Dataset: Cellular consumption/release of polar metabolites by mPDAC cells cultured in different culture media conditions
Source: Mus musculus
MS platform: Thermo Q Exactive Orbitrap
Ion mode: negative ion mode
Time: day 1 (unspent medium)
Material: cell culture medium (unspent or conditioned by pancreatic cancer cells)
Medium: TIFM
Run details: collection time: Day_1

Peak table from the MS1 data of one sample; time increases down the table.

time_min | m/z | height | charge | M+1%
7.30 | 366.987 | 2.9e4 | - | -
7.30 | 115.004 | 2.5e4 | - | -
7.30 | 462.975 | 2.4e4 | - | -
7.30 | 125.902 | 2.3e4 | - | -
7.32 | 91.001 | 7.3e4 | - | -
7.32 | 256.088 | 5.2e4 | - | -
7.32 | 274.883 | 4.6e4 | - | -
7.32 | 118.967 | 2.5e4 | - | -
7.32 | 137.025 | 2.4e4 | - | -
7.32 | 227.131 | 2.2e4 | - | -
7.34 | 143.917 | 6.2e4 | - | -
7.34 | 253.886 | 2.3e4 | - | -
7.34 | 138.021 | 2.3e4 | - | -
7.34 | 88.153 | 2.1e4 | - | -
7.36 | 84.991 | 1.6e5 | - | -
7.36 | 297.000 | 1.1e5 | - | -
7.36 | 91.008 | 7.2e4 | - | -
7.36 | 163.083 | 6.1e4 | - | -
7.36 | 91.009 | 3.6e4 | - | -
7.36 | 637.919 | 3.2e4 | - | -
7.36 | 202.670 | 2.4e4 | - | -
7.36 | 82.973 | 2.3e4 | - | -
7.36 | 115.004 | 1.9e4 | - | -
7.36 | 91.015 | 1.9e4 | - | -
7.38 | 361.041 | 1.4e5 | 1 | 13
7.38 | 273.885 | 9.8e4 | - | -
7.38 | 194.097 | 7.7e4 | - | -
7.38 | 128.981 | 4.2e4 | - | -
7.38 | 159.483 | 3.5e4 | - | -
7.40 | 219.965 | 5.4e4 | - | -
7.40 | 141.987 | 4.3e4 | - | -
7.40 | 326.911 | 2.8e4 | - | -
7.40 | 439.018 | 2.3e4 | - | -
7.40 | 152.979 | 2.2e4 | - | -
7.40 | 296.943 | 2.0e4 | - | -
7.42 | 112.987 | 1.2e5 | - | -
7.42 | 146.047 | 9.2e4 | - | -
7.42 | 190.957 | 4.3e4 | - | -
7.42 | 423.942 | 3.9e4 | - | -
7.42 | 220.962 | 3.3e4 | - | -
7.42 | 144.031 | 3.1e4 | - | -
7.42 | 320.014 | 2.5e4 | - | -
7.42 | 200.954 | 2.5e4 | - | -
7.42 | 404.889 | 2.2e4 | - | -
7.44 | 149.048 | 2.2e5 | - | -
7.44 | 88.005 | 1.3e5 | - | -
7.44 | 151.064 | 8.1e4 | - | -
7.44 | 323.015 | 7.4e4 | - | -
7.44 | 278.932 | 6.1e4 | - | -
7.44 | 91.002 | 5.6e4 | - | -
7.44 | 159.060 | 4.0e4 | - | -
7.44 | 150.964 | 3.7e4 | - | -
7.44 | 244.961 | 3.4e4 | - | -
7.44 | 91.013 | 2.7e4 | - | -
7.44 | 177.035 | 2.1e4 | - | -
7.46 | 131.038 | 5.1e4 | - | -
7.46 | 290.896 | 3.4e4 | - | -
7.46 | 108.008 | 2.9e4 | - | -
7.46 | 176.004 | 2.2e4 | - | -
7.48 | 119.036 | 1.2e5 | - | -
7.48 | 350.863 | 8.7e4 | 1 | 35
7.48 | 136.041 | 8.3e4 | - | -
7.48 | 286.914 | 3.6e4 | - | -
7.48 | 189.042 | 3.3e4 | - | -
7.48 | 252.094 | 3.2e4 | - | -
7.48 | 114.021 | 2.6e4 | - | -
7.48 | 322.012 | 2.4e4 | - | -
7.48 | 167.059 | 2.1e4 | - | -
7.50 | 192.913 | 8.9e4 | - | -
7.50 | 135.946 | 6.2e4 | - | -
7.50 | 102.021 | 6.1e4 | - | -
7.50 | 362.061 | 3.7e4 | - | -
7.50 | 104.027 | 3.4e4 | - | -
7.50 | 335.905 | 3.4e4 | - | -
7.50 | 179.087 | 3.2e4 | - | -
7.50 | 182.059 | 2.8e4 | - | -
7.50 | 288.911 | 2.0e4 | - | -
7.52 | 208.936 | 1.9e5 | - | -
7.52 | 124.992 | 1.5e5 | - | -
7.52 | 298.959 | 4.6e4 | - | -
7.52 | 127.949 | 4.3e4 | - | -
7.52 | 330.864 | 3.7e4 | - | -
7.52 | 423.930 | 3.4e4 | - | -
7.52 | 332.862 | 3.3e4 | - | -
7.52 | 485.137 | 3.0e4 | - | -
7.52 | 233.976 | 2.9e4 | - | -
7.52 | 255.883 | 2.2e4 | - | -
7.54 | 195.907 | 2.5e5 | - | -
7.54 | 161.068 | 7.3e4 | - | -
7.54 | 210.933 | 6.8e4 | - | -
7.54 | 414.879 | 4.6e4 | - | -
7.54 | 173.083 | 3.5e4 | - | -
7.54 | 312.902 | 2.9e4 | - | -
7.54 | 115.004 | 2.8e4 | - | -
7.54 | 499.153 | 2.6e4 | - | -
7.54 | 474.846 | 2.4e4 | - | -
7.54 | 380.909 | 2.1e4 | - | -
7.56 | 254.884 | 1.4e5 | - | -
7.56 | 252.886 | 1.3e5 | - | -
7.56 | 336.901 | 1.1e5 | 1 | 17
7.56 | 411.093 | 1.1e5 | 1 | 18
7.56 | 259.078 | 1.0e5 | - | -
7.56 | 233.926 | 8.0e4 | - | -
7.56 | 196.905 | 6.9e4 | - | -
7.56 | 292.894 | 5.4e4 | - | -
7.56 | 370.872 | 4.3e4 | - | -
7.56 | 433.045 | 4.0e4 | - | -
7.56 | 139.977 | 2.1e4 | - | -
7.56 | 316.121 | 2.0e4 | - | -
7.58 | 154.949 | 2.2e5 | - | -
7.58 | 310.905 | 2.1e5 | - | -
7.58 | 373.006 | 1.3e5 | 1 | 11
7.58 | 102.057 | 7.2e4 | - | -
7.58 | 277.966 | 5.8e4 | - | -
7.58 | 311.904 | 4.4e4 | - | -
7.58 | 215.069 | 2.8e4 | - | -
7.58 | 126.906 | 2.1e4 | - | -
7.58 | 340.994 | 2.1e4 | - | -
7.60 | 174.956 | 2.1e5 | - | -
7.60 | 313.934 | 1.2e5 | - | -
7.60 | 236.955 | 5.5e4 | 1 | 20
7.60 | 270.113 | 4.2e4 | - | -
7.60 | 637.909 | 3.1e4 | - | -
7.60 | 103.023 | 2.2e4 | - | -
7.62 | 199.039 | 2.6e5 | 1 | 7
7.62 | 166.027 | 1.9e5 | 1 | 7
7.62 | 171.068 | 1.4e5 | - | -
7.62 | 263.146 | 1.1e5 | - | -
7.62 | 75.009 | 4.2e4 | - | -
7.62 | 365.991 | 3.0e4 | - | -
7.62 | 261.139 | 2.6e4 | - | -
7.62 | 450.984 | 2.5e4 | - | -
7.62 | 339.994 | 2.4e4 | - | -
7.62 | 314.933 | 2.1e4 | - | -
7.62 | 79.157 | 2.0e4 | - | -
7.64 | 128.073 | 2.2e5 | - | -
7.64 | 212.061 | 4.4e4 | - | -
7.64 | 311.955 | 3.1e4 | - | -
7.64 | 134.974 | 3.0e4 | - | -
7.64 | 291.039 | 2.8e4 | - | -
7.64 | 127.077 | 2.1e4 | - | -
7.64 | 157.125 | 2.0e4 | - | -
7.66 | 162.044 | 1.1e5 | - | -
7.66 | 159.068 | 4.2e4 | - | -
7.66 | 368.017 | 3.4e4 | - | -
7.66 | 336.010 | 3.1e4 | - | -
7.66 | 104.004 | 2.7e4 | - | -
7.66 | 145.057 | 2.1e4 | - | -
7.68 | 241.107 | 5.2e4 | - | -
7.70 | 120.333 | 2.4e4 | - | -
7.70 | 195.161 | 2.4e4 | - | -
7.70 | 185.966 | 1.9e4 | - | -
7.71 | 249.105 | 4.4e4 | - | -
7.71 | 117.070 | 3.2e4 | - | -
7.71 | 157.027 | 2.0e4 | - | -
7.73 | 104.004 | 2.6e4 | - | -
7.73 | 116.026 | 2.1e4 | - | -
7.75 | 285.088 | 4.9e4 | - | -
7.75 | 280.071 | 3.8e4 | - | -
7.75 | 151.017 | 3.1e4 | - | -
7.75 | 164.985 | 2.5e4 | - | -
7.75 | 140.920 | 2.4e4 | - | -
7.75 | 157.088 | 2.1e4 | - | -
7.75 | 159.423 | 2.0e4 | - | -
7.77 | 76.971 | 2.3e5 | - | -
7.77 | 142.918 | 3.0e4 | - | -
7.77 | 235.010 | 2.6e4 | - | -
7.77 | 323.033 | 2.4e4 | - | -
7.77 | 334.962 | 2.4e4 | - | -
7.77 | 156.044 | 2.3e4 | - | -
7.79 | 152.024 | 2.1e5 | - | -
7.79 | 137.988 | 1.6e5 | - | -
7.79 | 173.010 | 8.1e4 | - | -
7.79 | 325.044 | 5.1e4 | - | -
7.79 | 213.002 | 4.3e4 | - | -
7.79 | 358.883 | 3.1e4 | - | -
7.79 | 290.022 | 2.9e4 | - | -
7.79 | 398.876 | 2.4e4 | - | -
7.79 | 865.181 | 2.1e4 | - | -
7.79 | 477.221 | 2.0e4 | - | -
7.81 | 94.978 | 8.7e4 | - | -
7.81 | 232.952 | 4.4e4 | - | -
7.81 | 384.961 | 3.8e4 | - | -
7.81 | 334.157 | 2.6e4 | - | -
7.81 | 463.205 | 2.1e4 | - | -
7.83 | 151.021 | 1.4e5 | - | -
7.83 | 173.058 | 7.5e4 | - | -
7.83 | 389.161 | 6.2e4 | 1 | 31
7.83 | 151.036 | 5.9e4 | - | -
7.83 | 256.034 | 4.2e4 | - | -
7.83 | 250.953 | 3.6e4 | - | -
7.83 | 151.046 | 3.5e4 | - | -
7.83 | 143.036 | 2.1e4 | - | -
7.85 | 151.022 | 1.3e5 | - | -
7.85 | 122.969 | 6.0e4 | - | -
7.85 | 230.954 | 4.2e4 | - | -
7.85 | 178.074 | 3.7e4 | - | -
7.85 | 151.037 | 2.3e4 | - | -
7.85 | 108.021 | 2.2e4 | - | -
7.85 | 288.911 | 2.2e4 | - | -
7.85 | 270.891 | 2.2e4 | - | -
7.85 | 151.014 | 2.0e4 | - | -
7.87 | 198.956 | 1.5e5 | - | -
7.87 | 298.916 | 6.2e4 | - | -
7.87 | 234.923 | 4.6e4 | - | -
7.87 | 276.533 | 3.2e4 | - | -
7.87 | 220.938 | 2.8e4 | - | -
7.87 | 77.970 | 1.9e4 | - | -
7.89 | 276.934 | 7.3e4 | - | -
7.89 | 282.087 | 6.7e4 | - | -
7.89 | 228.934 | 5.2e4 | - | -
7.89 | 77.015 | 4.8e4 | - | -
7.89 | 150.020 | 4.0e4 | - | -
7.89 | 91.031 | 2.8e4 | - | -
7.89 | 87.046 | 2.1e4 | - | -
7.91 | 320.898 | 2.8e4 | - | -
7.91 | 200.097 | 2.5e4 | - | -
7.91 | 209.936 | 2.4e4 | - | -
7.93 | 355.069 | 5.7e4 | - | -
7.93 | 166.959 | 5.5e4 | - | -
7.93 | 120.050 | 4.2e4 | - | -
7.93 | 184.970 | 3.8e4 | - | -
7.93 | 237.952 | 3.7e4 | - | -
7.93 | 333.137 | 3.1e4 | - | -
7.93 | 156.007 | 2.8e4 | - | -
7.93 | 155.948 | 2.5e4 | - | -
7.93 | 86.000 | 2.1e4 | - | -
7.93 | 201.079 | 2.0e4 | - | -
7.95 | 187.099 | 1.3e5 | - | -
7.95 | 288.024 | 9.6e4 | - | -
7.95 | 162.962 | 3.6e4 | - | -
7.95 | 91.041 | 3.0e4 | - | -
7.95 | 196.129 | 2.1e4 | - | -
7.97 | 293.040 | 4.1e4 | - | -
7.97 | 180.099 | 4.0e4 | - | -
7.97 | 340.997 | 2.1e4 | - | -
7.99 | 416.010 | 9.4e4 | - | -
8.01 | 301.128 | 1.0e5 | - | -
8.01 | 340.028 | 5.1e4 | - | -
8.01 | 133.993 | 4.0e4 | - | -
8.01 | 115.054 | 2.9e4 | - | -
8.01 | 74.024 | 2.8e4 | - | -
8.01 | 302.675 | 2.3e4 | - | -
8.03 | 118.070 | 1.1e5 | - | -
8.03 | 94.986 | 3.7e4 | - | -
8.03 | 115.922 | 1.9e4 | - | -
8.05 | 276.160 | 1.8e5 | - | -
8.05 | 120.068 | 6.4e4 | - | -
8.05 | 323.050 | 4.8e4 | - | -
8.05 | 115.005 | 4.7e4 | - | -
8.05 | 128.998 | 3.3e4 | - | -
8.07 | 164.075 | 2.5e5 | - | -
8.07 | 321.165 | 2.3e5 | - | -
8.07 | 188.095 | 1.2e5 | - | -
8.07 | 398.133 | 6.3e4 | - | -
8.07 | 265.150 | 4.6e4 | - | -
8.07 | 215.094 | 4.6e4 | - | -
8.09 | 399.129 | 2.5e5 | - | -
8.09 | 240.062 | 1.4e5 | - | -
8.09 | 321.096 | 9.2e4 | - | -
8.09 | 334.967 | 7.2e4 | - | -
8.09 | 222.052 | 6.6e4 | - | -
8.09 | 129.057 | 4.0e4 | - | -
8.09 | 340.638 | 3.6e4 | - | -
8.09 | 98.025 | 3.1e4 | - | -
8.11 | 156.068 | 2.4e5 | - | -
8.11 | 74.024 | 1.9e5 | - | -
8.11 | 84.011 | 5.6e4 | - | -
8.11 | 312.354 | 4.9e4 | - | -
8.11 | 115.981 | 4.6e4 | - | -
8.11 | 257.005 | 4.5e4 | - | -
8.13 | 394.213 | 2.4e5 | - | -
8.13 | 236.006 | 2.1e5 | - | -
8.13 | 80.289 | 2.0e5 | - | -
8.13 | 255.235 | 1.9e5 | - | -
8.13 | 159.477 | 1.7e5 | - | -
8.13 | 132.031 | 1.3e5 | - | -
8.13 | 424.130 | 1.1e5 | - | -
8.13 | 191.053 | 1.1e5 | - | -
8.13 | 262.051 | 8.7e4 | - | -
8.13 | 753.674 | 8.2e4 | - | -
8.13 | 140.073 | 7.9e4 | - | -
8.13 | 188.417 | 7.7e4 | - | -
8.13 | 138.972 | 6.6e4 | - | -
8.13 | 290.140 | 6.3e4 | - | -
8.13 | 184.704 | 6.1e4 | - | -
8.13 | 262.058 | 5.5e4 | - | -
8.13 | 502.107 | 5.5e4 | - | -
8.13 | 98.818 | 5.4e4 | - | -
8.13 | 92.470 | 5.2e4 | - | -
8.13 | 250.852 | 5.2e4 | - | -
8.13 | 264.921 | 5.0e4 | - | -
8.13 | 294.403 | 4.9e4 | - | -
8.13 | 104.414 | 4.6e4 | - | -
8.13 | 72.391 | 3.6e4 | - | -
8.15 | 477.241 | 1.7e5 | - | -
8.15 | 417.141 | 1.2e5 | - | -
8.15 | 218.072 | 9.8e4 | - | -
8.15 | 159.537 | 7.0e4 | - | -
8.15 | 586.761 | 6.7e4 | - | -
8.15 | 384.524 | 6.7e4 | - | -
8.15 | 74.210 | 6.7e4 | - | -
8.15 | 138.013 | 6.6e4 | - | -
8.15 | 285.123 | 6.5e4 | - | -
8.15 | 115.964 | 6.1e4 | - | -
8.15 | 192.244 | 6.1e4 | - | -
8.15 | 158.588 | 6.0e4 | - | -
8.15 | 469.731 | 5.9e4 | - | -
8.15 | 165.602 | 5.8e4 | - | -
8.15 | 115.602 | 5.7e4 | - | -
8.15 | 234.057 | 5.6e4 | - | -
8.15 | 122.977 | 5.4e4 | - | -
8.15 | 144.137 | 5.1e4 | - | -
8.15 | 90.447 | 5.0e4 | - | -
8.15 | 74.225 | 4.4e4 | - | -
8.15 | 111.021 | 4.4e4 | - | -
8.15 | 80.141 | 4.3e4 | - | -
8.15 | 94.773 | 4.3e4 | - | -
8.15 | 98.799 | 4.2e4 | - | -
8.15 | 85.250 | 4.0e4 | - | -
8.15 | 115.041 | 4.0e4 | - | -
8.15 | 93.443 | 4.0e4 | - | -
8.15 | 232.612 | 3.5e4 | - | -
8.15 | 125.902 | 3.4e4 | - | -
8.17 | 74.024 | 2.5e5 | - | -
8.17 | 118.042 | 1.8e5 | - | -
8.17 | 218.054 | 1.7e5 | - | -
8.17 | 154.063 | 1.7e5 | - | -
8.17 | 157.086 | 1.5e5 | - | -
8.17 | 123.049 | 1.4e5 | - | -
8.17 | 381.119 | 9.8e4 | - | -
8.17 | 335.149 | 8.3e4 | - | -
8.17 | 294.400 | 7.9e4 | - | -
8.17 | 183.969 | 7.2e4 | - | -
8.17 | 318.149 | 7.2e4 | - | -
8.17 | 662.407 | 7.0e4 | - | -
8.17 | 350.364 | 6.9e4 | - | -
8.17 | 256.745 | 6.4e4 | - | -
8.17 | 163.114 | 6.4e4 | - | -
8.17 | 197.527 | 6.3e4 | - | -
8.17 | 149.317 | 6.0e4 | - | -
8.17 | 211.733 | 5.6e4 | - | -
8.17 | 107.594 | 5.5e4 | - | -
8.17 | 74.844 | 5.3e4 | - | -
8.17 | 118.993 | 5.1e4 | - | -
8.17 | 141.648 | 5.1e4 | - | -
8.17 | 152.924 | 4.9e4 | - | -
8.17 | 79.106 | 4.7e4 | - | -
8.17 | 237.873 | 4.7e4 | - | -
8.17 | 284.027 | 4.6e4 | - | -
8.17 | 80.040 | 4.3e4 | - | -
8.17 | 395.751 | 4.2e4 | - | -
8.17 | 116.036 | 4.1e4 | - | -
8.17 | 85.195 | 4.1e4 | - | -
8.17 | 90.031 | 3.6e4 | - | -
8.17 | 86.409 | 3.5e4 | - | -
8.17 | 82.637 | 3.2e4 | - | -
8.19 | 423.935 | 1.6e5 | - | -
8.19 | 91.950 | 8.7e4 | - | -
8.19 | 89.043 | 8.2e4 | - | -
8.19 | 147.031 | 8.0e4 | - | -
8.19 | 241.096 | 7.9e4 | - | -
8.19 | 159.540 | 7.7e4 | - | -
8.19 | 662.388 | 6.7e4 | - | -
8.19 | 301.904 | 6.4e4 | - | -
8.19 | 173.090 | 6.3e4 | - | -
8.19 | 189.078 | 6.2e4 | - | -
8.19 | 261.086 | 6.2e4 | - | -
8.19 | 189.098 | 6.1e4 | - | -
8.19 | 221.007 | 5.6e4 | - | -
8.19 | 136.087 | 5.4e4 | - | -
8.19 | 89.206 | 4.8e4 | - | -
8.19 | 245.157 | 4.7e4 | - | -
8.19 | 85.202 | 4.7e4 | - | -
8.19 | 88.799 | 4.5e4 | - | -
8.19 | 108.137 | 4.4e4 | - | -
8.19 | 74.531 | 4.4e4 | - | -
8.19 | 75.478 | 4.2e4 | - | -
8.19 | 85.251 | 4.1e4 | - | -
8.19 | 97.989 | 3.6e4 | - | -
8.19 | 80.490 | 3.0e4 | - | -
8.21 | 136.053 | 2.4e5 | - | -
8.21 | 156.057 | 1.9e5 | - | -
8.21 | 159.481 | 1.6e5 | - | -
8.21 | 156.066 | 1.5e5 | - | -
8.21 | 637.912 | 1.4e5 | - | -
8.21 | 273.103 | 1.1e5 | - | -
8.21 | 269.089 | 1.0e5 | - | -
8.21 | 135.041 | 9.5e4 | - | -
8.21 | 343.134 | 8.9e4 | - | -
8.21 | 484.229 | 8.7e4 | - | -
8.21 | 202.050 | 8.5e4 | - | -
8.21 | 523.377 | 8.5e4 | - | -
8.21 | 117.930 | 8.5e4 | - | -
8.21 | 193.050 | 7.7e4 | - | -
8.21 | 259.050 | 6.8e4 | - | -
8.21 | 398.133 | 6.8e4 | - | -
8.21 | 159.420 | 6.8e4 | - | -
8.21 | 250.850 | 6.5e4 | - | -
8.21 | 128.692 | 6.0e4 | - | -
